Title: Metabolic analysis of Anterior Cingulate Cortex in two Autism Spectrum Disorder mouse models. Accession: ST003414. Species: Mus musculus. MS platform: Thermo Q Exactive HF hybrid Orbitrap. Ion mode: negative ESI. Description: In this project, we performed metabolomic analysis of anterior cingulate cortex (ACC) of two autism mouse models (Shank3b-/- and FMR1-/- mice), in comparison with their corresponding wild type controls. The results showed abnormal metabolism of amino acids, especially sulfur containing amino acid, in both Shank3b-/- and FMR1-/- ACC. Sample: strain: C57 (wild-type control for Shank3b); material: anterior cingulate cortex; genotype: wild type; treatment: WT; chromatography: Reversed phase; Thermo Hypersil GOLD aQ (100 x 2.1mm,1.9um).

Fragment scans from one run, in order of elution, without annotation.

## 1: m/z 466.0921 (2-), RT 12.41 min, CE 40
75.246 : 36
105.653 : 34
121.030 : 100
137.453 : 34
178.028 : 71
187.486 : 34
302.289 : 63
628.266 : 43
630.424 : 36
725.804 : 38

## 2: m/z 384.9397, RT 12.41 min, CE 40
50.485 : 23
59.014 : 100
72.318 : 24
75.660 : 27
180.073 : 25
206.185 : 27

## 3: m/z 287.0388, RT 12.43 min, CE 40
73.057 : 14
78.063 : 15
142.925 : 41
147.182 : 19
287.040 : 100

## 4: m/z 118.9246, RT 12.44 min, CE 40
68.093 : 1
99.926 : 2
101.924 : 4
101.931 : 1
118.925 : 100

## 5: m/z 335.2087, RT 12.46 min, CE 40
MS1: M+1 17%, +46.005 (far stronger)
100.065 : 17
108.997 : 21
134.995 : 18
141.930 : 17
142.925 : 21
303.182 : 57
327.964 : 21
335.208 : 100

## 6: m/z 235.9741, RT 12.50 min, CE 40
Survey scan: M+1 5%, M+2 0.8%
59.014 : 100
60.017 : 2
191.984 : 8
208.951 : 3
235.974 : 5

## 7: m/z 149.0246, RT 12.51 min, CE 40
72.249 : 100

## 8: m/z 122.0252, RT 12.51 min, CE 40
66.035 : 30
76.074 : 13
81.068 : 15
94.030 : 100
122.025 : 88

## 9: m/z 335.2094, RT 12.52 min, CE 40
108.997 : 21
172.954 : 21
303.183 : 69
335.210 : 100

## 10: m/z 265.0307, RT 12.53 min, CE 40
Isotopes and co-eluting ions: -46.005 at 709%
131.014 : 15
133.009 : 100
140.124 : 5
142.926 : 5
221.024 : 22
221.191 : 7
247.020 : 8
265.033 : 21

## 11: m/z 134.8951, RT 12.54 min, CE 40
85.992 : 1
99.926 : 5
107.941 : 1
117.884 : 1
134.895 : 100

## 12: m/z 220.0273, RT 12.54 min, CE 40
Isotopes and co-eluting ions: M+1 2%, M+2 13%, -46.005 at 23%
87.007 : 2
88.006 : 5
88.012 : 2
89.003 : 9
117.929 : 2
122.105 : 1
143.925 : 5
198.001 : 1
202.017 : 2
220.027 : 100

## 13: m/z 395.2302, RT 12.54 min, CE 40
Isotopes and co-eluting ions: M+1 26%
59.014 : 100
143.133 : 34
159.945 : 31
245.868 : 33
324.755 : 30
340.408 : 36
346.064 : 35

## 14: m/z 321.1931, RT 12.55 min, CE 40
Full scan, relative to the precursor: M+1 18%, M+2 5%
74.991 : 3
76.970 : 45
94.981 : 10
134.994 : 5
150.989 : 7
152.968 : 6
287.151 : 5
303.182 : 47
305.161 : 7
321.193 : 100

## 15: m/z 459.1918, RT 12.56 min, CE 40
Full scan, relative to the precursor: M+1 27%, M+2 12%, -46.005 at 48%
93.111 : 69
154.948 : 93
204.776 : 84
302.292 : 100
411.336 : 70

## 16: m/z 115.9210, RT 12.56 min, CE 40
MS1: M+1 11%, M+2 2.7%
99.926 : 39
100.926 : 1
115.921 : 100

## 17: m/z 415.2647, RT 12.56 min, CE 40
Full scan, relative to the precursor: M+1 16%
98.181 : 34
117.417 : 35
120.013 : 100
193.027 : 33
229.997 : 35
336.634 : 36

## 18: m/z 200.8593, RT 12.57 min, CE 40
59.014 : 2
99.926 : 100
100.926 : 3
200.860 : 65

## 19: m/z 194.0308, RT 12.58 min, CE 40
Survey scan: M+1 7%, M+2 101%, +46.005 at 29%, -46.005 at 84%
59.014 : 63
107.042 : 44
119.873 : 42
130.017 : 100

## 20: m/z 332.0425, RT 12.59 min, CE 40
138.856 : 27
142.925 : 100
314.032 : 59
332.042 : 72

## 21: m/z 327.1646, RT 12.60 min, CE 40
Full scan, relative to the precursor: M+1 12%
73.073 : 19
89.110 : 14
133.883 : 16
164.028 : 16
183.013 : 26
302.281 : 19
302.313 : 17
327.166 : 100

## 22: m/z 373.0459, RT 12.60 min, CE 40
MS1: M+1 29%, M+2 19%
59.014 : 45
73.075 : 37
172.959 : 37
208.977 : 48
357.015 : 100

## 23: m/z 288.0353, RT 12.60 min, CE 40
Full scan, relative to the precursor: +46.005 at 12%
59.937 : 9
110.252 : 9
288.036 : 100

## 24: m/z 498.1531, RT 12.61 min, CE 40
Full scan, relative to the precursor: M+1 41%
350.360 : 97
438.132 : 93
456.143 : 100
469.669 : 98

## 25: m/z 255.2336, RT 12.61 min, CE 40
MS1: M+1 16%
213.879 : 1
255.234 : 100

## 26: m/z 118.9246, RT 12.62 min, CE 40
67.972 : 1
99.926 : 2
101.924 : 4
118.925 : 100

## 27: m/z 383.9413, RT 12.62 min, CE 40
56.047 : 9
59.014 : 100
203.818 : 8
235.974 : 13
292.059 : 10

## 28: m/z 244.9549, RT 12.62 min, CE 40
142.925 : 100
143.925 : 10
244.955 : 54

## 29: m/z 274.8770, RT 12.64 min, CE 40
129.021 : 30
130.017 : 71
131.014 : 25
142.925 : 100
143.037 : 17
144.034 : 24
209.117 : 14
232.047 : 15
242.850 : 30
260.860 : 36

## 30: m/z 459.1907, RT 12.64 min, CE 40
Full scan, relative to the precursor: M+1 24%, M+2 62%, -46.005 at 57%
121.656 : 73
138.603 : 75
154.948 : 100
174.625 : 89
208.736 : 96
275.117 : 77

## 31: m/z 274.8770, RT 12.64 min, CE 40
61.024 : 8
82.871 : 8
130.017 : 80
131.014 : 100
142.925 : 14
144.033 : 27
145.030 : 39
232.047 : 30
258.044 : 14

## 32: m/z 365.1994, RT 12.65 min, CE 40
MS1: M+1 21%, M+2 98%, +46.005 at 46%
66.034 : 81
120.977 : 100
266.781 : 84
276.331 : 91
325.737 : 89
360.922 : 89

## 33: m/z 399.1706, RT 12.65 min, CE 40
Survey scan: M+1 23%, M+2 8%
154.948 : 100
172.959 : 5
223.229 : 2
297.227 : 2
302.290 : 2
399.170 : 10

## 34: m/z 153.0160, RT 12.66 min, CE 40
51.301 : 5
52.446 : 5
60.343 : 5
81.537 : 5
85.971 : 5
99.763 : 5
111.703 : 5
118.813 : 5
133.010 : 100
153.016 : 18

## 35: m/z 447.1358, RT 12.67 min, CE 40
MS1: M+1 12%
78.959 : 28
142.927 : 8
149.001 : 16
177.969 : 8
208.073 : 8
302.295 : 15
309.270 : 9
366.273 : 9
393.665 : 8
447.135 : 100

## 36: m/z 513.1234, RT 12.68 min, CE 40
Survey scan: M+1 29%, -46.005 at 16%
115.921 : 100
116.928 : 34
286.096 : 13
302.289 : 25
381.373 : 15
456.942 : 12

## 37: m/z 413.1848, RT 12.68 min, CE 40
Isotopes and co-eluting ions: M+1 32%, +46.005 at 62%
56.032 : 14
104.055 : 17
154.948 : 31
168.964 : 100
202.978 : 16

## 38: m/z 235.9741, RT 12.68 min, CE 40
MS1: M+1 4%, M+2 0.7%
59.014 : 100
191.984 : 7
208.951 : 3
235.974 : 4

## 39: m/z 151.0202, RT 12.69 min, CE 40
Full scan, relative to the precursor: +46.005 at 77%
118.900 : 9
131.014 : 100
132.013 : 25
136.017 : 16
151.020 : 8

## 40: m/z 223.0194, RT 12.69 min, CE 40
108.088 : 11
159.443 : 14
223.020 : 100

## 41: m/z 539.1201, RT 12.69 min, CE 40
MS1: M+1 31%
55.986 : 25
76.983 : 23
99.926 : 63
116.929 : 38
143.933 : 32
212.184 : 27
328.343 : 28
400.966 : 26
524.557 : 26
539.118 : 100

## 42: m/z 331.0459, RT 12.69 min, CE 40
59.014 : 37
93.903 : 19
142.926 : 100
248.181 : 20
287.040 : 23
313.033 : 23

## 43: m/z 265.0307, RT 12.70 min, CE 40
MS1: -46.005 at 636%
78.959 : 7
99.036 : 5
131.014 : 19
133.009 : 100
142.926 : 11
221.023 : 22
222.895 : 5
247.019 : 6
261.781 : 5
265.030 : 28

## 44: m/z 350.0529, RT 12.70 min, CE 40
88.787 : 32
97.472 : 33
104.085 : 34
130.574 : 39
189.646 : 38
218.032 : 77
302.282 : 100

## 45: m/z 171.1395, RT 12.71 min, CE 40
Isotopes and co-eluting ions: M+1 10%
171.021 : 2
171.106 : 3
171.139 : 100
171.175 : 2

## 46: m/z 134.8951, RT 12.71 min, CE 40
93.034 : 1
99.926 : 6
117.919 : 1
134.895 : 100

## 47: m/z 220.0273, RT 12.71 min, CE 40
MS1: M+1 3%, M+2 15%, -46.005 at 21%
87.006 : 2
88.006 : 5
89.002 : 8
117.929 : 2
119.925 : 2
143.925 : 4
161.936 : 1
202.017 : 3
202.851 : 3
220.027 : 100

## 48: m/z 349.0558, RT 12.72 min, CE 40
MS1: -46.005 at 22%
55.919 : 59
80.965 : 74
114.860 : 75
171.140 : 69
217.037 : 81
218.031 : 100
274.306 : 63
310.144 : 59

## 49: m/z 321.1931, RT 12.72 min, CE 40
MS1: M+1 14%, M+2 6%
74.991 : 3
76.970 : 44
94.981 : 8
134.995 : 4
150.989 : 8
152.969 : 4
287.151 : 6
303.182 : 40
305.162 : 6
321.193 : 100

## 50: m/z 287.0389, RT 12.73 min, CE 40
142.925 : 39
222.106 : 15
287.038 : 100

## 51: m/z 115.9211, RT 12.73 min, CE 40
99.926 : 40
100.926 : 1
115.921 : 100

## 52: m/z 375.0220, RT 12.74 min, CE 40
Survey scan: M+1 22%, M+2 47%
79.957 : 64
94.875 : 48
118.110 : 48
210.872 : 54
375.018 : 100

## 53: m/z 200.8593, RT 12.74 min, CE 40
99.926 : 100
100.926 : 4
200.860 : 70

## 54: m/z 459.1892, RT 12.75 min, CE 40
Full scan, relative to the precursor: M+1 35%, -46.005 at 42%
96.114 : 71
126.858 : 60
129.913 : 74
154.948 : 100
194.994 : 63
298.134 : 71
439.511 : 71

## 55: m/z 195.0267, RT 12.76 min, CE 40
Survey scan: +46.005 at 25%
62.997 : 39
87.060 : 40
131.015 : 97
132.013 : 100
133.010 : 45
175.022 : 72
176.896 : 81
177.017 : 54

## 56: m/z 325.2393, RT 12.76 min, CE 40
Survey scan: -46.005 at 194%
101.140 : 38
114.845 : 35
307.228 : 100
325.237 : 77

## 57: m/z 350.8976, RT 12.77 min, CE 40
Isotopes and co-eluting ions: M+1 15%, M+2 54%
137.141 : 4
214.183 : 4
219.029 : 4
270.933 : 9
302.291 : 4
306.908 : 100

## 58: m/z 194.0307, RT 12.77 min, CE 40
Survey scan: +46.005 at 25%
59.014 : 100
131.014 : 81

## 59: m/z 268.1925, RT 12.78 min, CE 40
76.953 : 34
97.018 : 41
250.182 : 35
268.195 : 100

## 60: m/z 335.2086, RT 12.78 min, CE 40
108.996 : 12
129.922 : 12
142.925 : 16
167.111 : 12
209.121 : 13
302.299 : 21
303.181 : 65
311.922 : 11
317.212 : 11
335.210 : 100

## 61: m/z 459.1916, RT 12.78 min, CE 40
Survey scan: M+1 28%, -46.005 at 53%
69.882 : 56
73.078 : 65
147.092 : 66
154.948 : 100
243.980 : 65
302.291 : 85

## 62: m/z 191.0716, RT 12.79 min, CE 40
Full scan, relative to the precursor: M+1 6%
59.014 : 100
148.939 : 47
159.045 : 28
171.168 : 11

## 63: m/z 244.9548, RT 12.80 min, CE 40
141.929 : 3
142.925 : 100
143.925 : 7
244.955 : 50

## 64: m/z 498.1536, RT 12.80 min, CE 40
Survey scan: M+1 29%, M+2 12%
64.031 : 80
80.967 : 88
101.140 : 100
149.128 : 100
456.141 : 100

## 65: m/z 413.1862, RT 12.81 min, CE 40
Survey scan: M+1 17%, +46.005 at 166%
96.961 : 11
154.948 : 27
168.964 : 100
300.879 : 12
302.292 : 14

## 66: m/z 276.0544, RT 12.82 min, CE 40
130.017 : 82
131.014 : 100
142.925 : 16
143.925 : 13
144.033 : 41
145.030 : 45
232.046 : 35
258.042 : 11
261.860 : 11
276.056 : 58

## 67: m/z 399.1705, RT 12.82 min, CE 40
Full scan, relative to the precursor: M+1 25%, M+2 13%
154.948 : 100
172.959 : 8
302.282 : 3
381.159 : 4
399.173 : 11

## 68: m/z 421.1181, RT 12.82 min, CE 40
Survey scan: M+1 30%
88.942 : 29
116.042 : 29
302.274 : 52
302.310 : 41
369.298 : 32
421.118 : 100

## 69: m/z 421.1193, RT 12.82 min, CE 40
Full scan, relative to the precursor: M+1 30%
53.015 : 41
61.900 : 41
184.981 : 49
251.922 : 47
421.122 : 100

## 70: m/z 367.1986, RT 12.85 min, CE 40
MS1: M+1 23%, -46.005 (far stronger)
60.047 : 40
76.024 : 42
198.101 : 44
239.885 : 48
302.279 : 100

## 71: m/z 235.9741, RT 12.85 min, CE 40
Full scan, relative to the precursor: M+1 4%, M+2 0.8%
59.014 : 100
191.985 : 7
208.951 : 2
235.974 : 4

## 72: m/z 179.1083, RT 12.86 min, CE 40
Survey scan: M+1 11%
159.046 : 1
179.108 : 100

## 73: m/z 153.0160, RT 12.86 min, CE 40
54.032 : 4
80.966 : 6
101.137 : 6
133.010 : 100
153.016 : 21

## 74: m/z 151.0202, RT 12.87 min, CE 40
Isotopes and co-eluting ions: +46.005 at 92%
70.945 : 6
118.900 : 5
131.014 : 100
132.004 : 5
132.013 : 25
151.021 : 6

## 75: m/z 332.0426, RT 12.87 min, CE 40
51.039 : 27
142.925 : 100
157.952 : 30
172.932 : 29
263.158 : 26
302.279 : 57
302.316 : 40
314.031 : 39
332.043 : 87

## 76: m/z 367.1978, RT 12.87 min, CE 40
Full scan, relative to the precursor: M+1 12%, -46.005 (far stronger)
79.958 : 100
122.000 : 68
147.967 : 83
179.163 : 74
224.256 : 83

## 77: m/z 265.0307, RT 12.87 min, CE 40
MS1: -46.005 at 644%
131.014 : 17
133.009 : 100
142.925 : 6
157.827 : 4
221.024 : 23
223.152 : 5
247.021 : 11
265.032 : 26

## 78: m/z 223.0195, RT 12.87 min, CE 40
89.003 : 14
100.986 : 10
130.950 : 11
141.901 : 13
168.090 : 10
179.012 : 17
198.214 : 11
223.023 : 100

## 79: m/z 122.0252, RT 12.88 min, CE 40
61.898 : 16
66.035 : 33
94.030 : 93
113.065 : 17
122.025 : 100

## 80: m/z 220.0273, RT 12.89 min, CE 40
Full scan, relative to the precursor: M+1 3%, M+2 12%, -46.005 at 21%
86.010 : 3
87.007 : 2
88.006 : 4
89.003 : 10
117.929 : 2
143.925 : 3
176.020 : 2
177.017 : 2
202.016 : 3
220.027 : 100

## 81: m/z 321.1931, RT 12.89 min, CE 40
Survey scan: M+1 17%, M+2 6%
74.991 : 4
76.970 : 44
94.981 : 7
134.994 : 4
150.989 : 8
152.969 : 4
287.151 : 6
303.182 : 41
305.161 : 6
321.193 : 100

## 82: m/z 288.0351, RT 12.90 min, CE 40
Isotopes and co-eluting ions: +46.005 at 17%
89.826 : 9
122.240 : 10
141.162 : 13
149.434 : 10
288.035 : 100

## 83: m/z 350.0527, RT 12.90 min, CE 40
112.139 : 46
154.971 : 46
189.112 : 49
218.032 : 100

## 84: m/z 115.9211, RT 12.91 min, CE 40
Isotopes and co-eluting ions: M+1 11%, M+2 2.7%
99.926 : 41
100.926 : 1
115.921 : 100

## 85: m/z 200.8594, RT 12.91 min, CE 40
99.926 : 100
100.926 : 4
200.860 : 68

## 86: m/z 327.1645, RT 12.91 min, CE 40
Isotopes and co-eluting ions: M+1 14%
66.092 : 11
80.965 : 16
183.012 : 16
199.008 : 40
327.165 : 100

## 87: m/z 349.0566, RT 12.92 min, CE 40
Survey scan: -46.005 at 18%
68.993 : 70
142.925 : 91
143.126 : 82
166.106 : 80
223.163 : 77
304.914 : 79
313.680 : 76
331.040 : 100

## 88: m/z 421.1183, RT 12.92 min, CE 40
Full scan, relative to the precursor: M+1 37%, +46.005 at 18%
65.061 : 30
234.249 : 32
375.159 : 39
399.659 : 36
421.119 : 100

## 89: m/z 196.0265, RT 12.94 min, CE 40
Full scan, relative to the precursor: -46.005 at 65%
60.912 : 20
132.013 : 100
133.009 : 68
176.021 : 71
177.018 : 26

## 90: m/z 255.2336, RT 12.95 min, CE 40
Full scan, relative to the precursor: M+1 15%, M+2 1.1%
190.776 : 1
255.234 : 100

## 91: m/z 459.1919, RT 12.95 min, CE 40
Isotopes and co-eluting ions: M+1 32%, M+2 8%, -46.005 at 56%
142.493 : 76
154.948 : 100

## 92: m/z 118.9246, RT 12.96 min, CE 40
70.045 : 1
99.926 : 2
101.138 : 1
101.924 : 4
102.931 : 1
118.925 : 100

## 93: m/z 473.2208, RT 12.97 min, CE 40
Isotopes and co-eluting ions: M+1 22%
59.014 : 100
63.985 : 46
83.114 : 48
208.223 : 58
216.253 : 65
254.718 : 52
302.296 : 58
352.988 : 55

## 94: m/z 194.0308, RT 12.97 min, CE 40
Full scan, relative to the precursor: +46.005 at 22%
53.044 : 54
59.014 : 76
130.018 : 97
131.014 : 100

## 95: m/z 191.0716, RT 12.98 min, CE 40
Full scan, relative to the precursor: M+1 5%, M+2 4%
59.014 : 100
106.929 : 18
148.939 : 31
159.045 : 24

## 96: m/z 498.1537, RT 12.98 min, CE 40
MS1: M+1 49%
55.429 : 30
65.082 : 39
97.557 : 31
133.674 : 35
438.135 : 64
456.142 : 100

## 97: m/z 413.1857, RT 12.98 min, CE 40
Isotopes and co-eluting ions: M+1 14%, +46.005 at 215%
130.103 : 9
154.948 : 18
168.964 : 100
268.808 : 7
302.279 : 9
354.192 : 7
413.183 : 12

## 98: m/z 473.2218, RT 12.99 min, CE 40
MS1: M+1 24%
59.014 : 100
250.815 : 86
253.151 : 77
394.329 : 98

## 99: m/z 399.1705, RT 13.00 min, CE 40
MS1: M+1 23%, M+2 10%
154.917 : 2
154.948 : 100
172.959 : 7
381.160 : 3
399.171 : 10

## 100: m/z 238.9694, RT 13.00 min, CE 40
59.014 : 100
101.141 : 6
116.929 : 13
223.029 : 13
